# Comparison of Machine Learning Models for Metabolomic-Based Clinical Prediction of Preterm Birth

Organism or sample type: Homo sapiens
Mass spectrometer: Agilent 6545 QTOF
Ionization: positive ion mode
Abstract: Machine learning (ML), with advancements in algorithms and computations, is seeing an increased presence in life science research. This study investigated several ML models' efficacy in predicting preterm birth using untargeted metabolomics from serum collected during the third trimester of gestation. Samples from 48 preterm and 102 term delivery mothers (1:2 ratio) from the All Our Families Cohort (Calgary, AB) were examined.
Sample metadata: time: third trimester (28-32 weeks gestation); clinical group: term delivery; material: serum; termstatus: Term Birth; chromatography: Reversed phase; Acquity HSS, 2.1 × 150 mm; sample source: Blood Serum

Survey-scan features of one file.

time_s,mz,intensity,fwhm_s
503,593.385,1.7e3,12
503,453.179,1.5e3,4
503,221.117,1.3e3,4
503,388.200,1.3e3,3
503,263.161,5.0e3,4
503,251.162,1.5e3,4
503,291.155,1.1e3,5
503,341.120,8.1e2,4
503,470.168,8.1e2,4
503,175.111,6.3e2,3
504,333.166,5.1e3,4
504,452.187,1.2e3,5
504,233.590,1.1e3,4
504,195.583,7.3e2,4
504,449.213,9.2e2,4
504,208.064,7.7e2,4
504,472.301,2.4e3,3
504,450.320,2.1e3,4
504,265.147,6.3e2,4
505,454.281,1.5e3,13
505,414.297,1.0e3,3
505,315.135,9.6e2,3
505,169.086,6.2e2,5
505,467.166,1.9e3,3
505,531.218,1.3e3,3
505,549.359,2.7e3,12
505,269.171,2.6e3,4
505,307.048,1.9e3,4
506,299.182,5.1e3,3
506,151.538,4.8e3,4
506,275.161,1.7e3,15
506,137.523,1.2e3,4
506,93.989,7.7e2,5
506,121.028,7.3e2,4
506,242.070,7.0e2,3
506,325.161,2.6e3,4
506,360.177,1.2e3,4
506,114.502,1.0e3,4
506,765.308,9.0e2,7
507,379.207,4.3e3,4
507,432.268,1.1e3,12
508,437.192,2.3e3,3
508,349.161,1.1e3,5
508,251.127,9.2e2,5
508,505.333,3.5e3,10
508,255.158,2.0e3,4
508,301.177,8.4e2,5
508,316.320,6.8e2,5
508,439.228,2.7e3,4
508,173.078,7.3e2,5
509,313.176,1.0e3,5
509,397.217,1.0e3,4
509,506.336,7.4e2,11
509,272.294,6.4e2,4
510,280.190,7.5e2,5
510,319.150,2.2e3,4
511,317.171,8.1e2,7
511,295.189,9.9e2,6
511,171.138,1.2e3,4
511,307.114,6.7e2,3
512,153.127,1.1e3,4
512,461.307,4.4e3,10
512,193.120,9.0e2,4
512,231.135,2.4e3,4
512,332.315,2.2e3,4
512,425.184,1.1e3,4
512,121.088,8.0e2,4
513,213.096,4.7e3,4
513,209.153,4.4e3,4
513,233.609,1.7e3,5
513,253.119,7.2e2,4
513,176.143,4.7e3,4
513,331.150,3.3e3,4
513,404.262,1.1e3,3
513,335.218,8.9e2,5
513,410.254,8.7e2,10
513,431.200,9.5e2,4
514,269.208,8.7e2,4
514,462.310,9.1e2,11
514,305.207,8.9e2,9
514,303.156,2.3e3,4
515,331.223,7.2e2,5
515,186.185,2.3e3,4
515,125.986,3.4e3,131
516,615.380,8.1e2,10
516,321.166,8.9e2,5
516,185.153,7.3e2,5
516,417.281,3.8e3,9
516,207.136,1.7e3,4
516,249.145,9.6e2,5
516,317.195,7.4e2,4
517,308.124,1.1e3,4
517,209.117,7.7e2,4
517,286.143,6.9e2,4
518,195.583,2.6e3,4
518,379.207,1.6e3,4
518,355.147,1.1e3,4
518,315.155,9.4e2,5
518,293.068,6.6e2,4
519,277.140,1.2e3,4
519,332.315,1.7e3,4
519,305.171,1.1e3,9
519,352.983,8.6e2,5
519,447.272,7.5e2,14
519,252.122,1.3e3,4
519,261.145,1.2e3,5
519,571.354,1.0e3,11
519,107.085,6.2e2,5
520,251.163,3.9e3,4
520,289.176,2.1e3,4
520,317.134,1.1e3,3
520,327.006,1.1e3,5
520,329.003,9.6e2,6
520,350.986,3.1e3,4
520,523.301,1.6e3,2
520,373.254,1.5e3,7
520,135.080,1.3e3,4
520,98.984,9.1e2,6
520,365.192,7.4e2,5
520,348.988,2.9e3,5
520,417.223,1.3e3,4
520,212.201,1.3e3,3
520,165.572,1.1e3,4
520,119.086,1.0e3,4
521,549.343,1.3e3,10
521,339.213,9.0e2,4
522,327.155,7.1e2,4
522,337.197,6.3e2,6
522,184.590,1.5e3,3
523,345.202,3.9e3,5
523,257.174,1.8e3,4
523,164.077,1.3e3,4
523,271.189,1.3e3,3
523,341.171,1.1e3,5
523,527.328,9.8e2,12
523,343.247,4.4e3,3
523,361.257,4.1e3,3
523,200.106,2.4e3,4
523,664.422,9.9e2,6
524,425.260,9.8e2,13
525,403.247,1.4e3,14
525,363.176,2.9e3,4
525,324.216,9.2e2,4
525,665.440,8.8e2,9
525,330.299,6.7e2,5
526,195.583,2.6e3,5
526,235.167,1.9e3,5
526,160.956,8.9e2,83
526,309.159,2.6e3,3
526,505.315,1.1e3,11
526,379.171,1.1e3,6
527,279.156,1.1e3,8
527,237.145,9.1e2,8
527,381.234,1.2e3,13
527,483.302,1.0e3,13
527,739.479,6.4e2,13
528,217.121,7.7e2,4
528,323.181,7.4e2,7
528,329.228,3.1e3,6
529,386.252,3.1e3,4
529,407.182,1.8e3,5
529,468.307,1.2e3,4
529,351.110,8.2e2,4
529,204.090,6.9e2,4
529,759.427,3.6e3,3
529,351.215,2.6e3,4
529,224.603,2.4e3,4
529,313.164,1.7e3,4
529,295.153,1.5e3,4
529,221.117,9.2e2,4
529,453.179,7.8e2,4
529,57.069,6.7e2,5
529,393.284,6.4e2,4
529,146.564,6.9e2,3
529,195.137,6.6e2,5
530,431.261,7.7e2,5
530,283.129,3.2e3,4
530,163.585,3.2e3,4
530,453.244,2.8e3,3
530,695.453,1.4e3,12
530,143.072,9.4e2,4
530,131.001,7.3e2,4
531,412.319,3.0e3,5
531,269.171,1.2e3,3
531,461.289,7.5e2,17
531,777.393,4.7e3,2
531,335.145,9.5e2,7
531,404.218,7.3e2,3
532,172.170,2.6e3,4
532,233.586,2.0e3,4
532,254.100,1.3e3,4
532,181.075,1.2e3,4
532,339.213,5.0e3,3
532,160.562,2.7e3,4
533,651.427,2.3e3,11
534,323.146,1.8e3,13
534,439.274,6.8e2,21
535,347.181,8.8e2,6
535,449.213,3.9e3,4
535,319.187,1.1e3,12
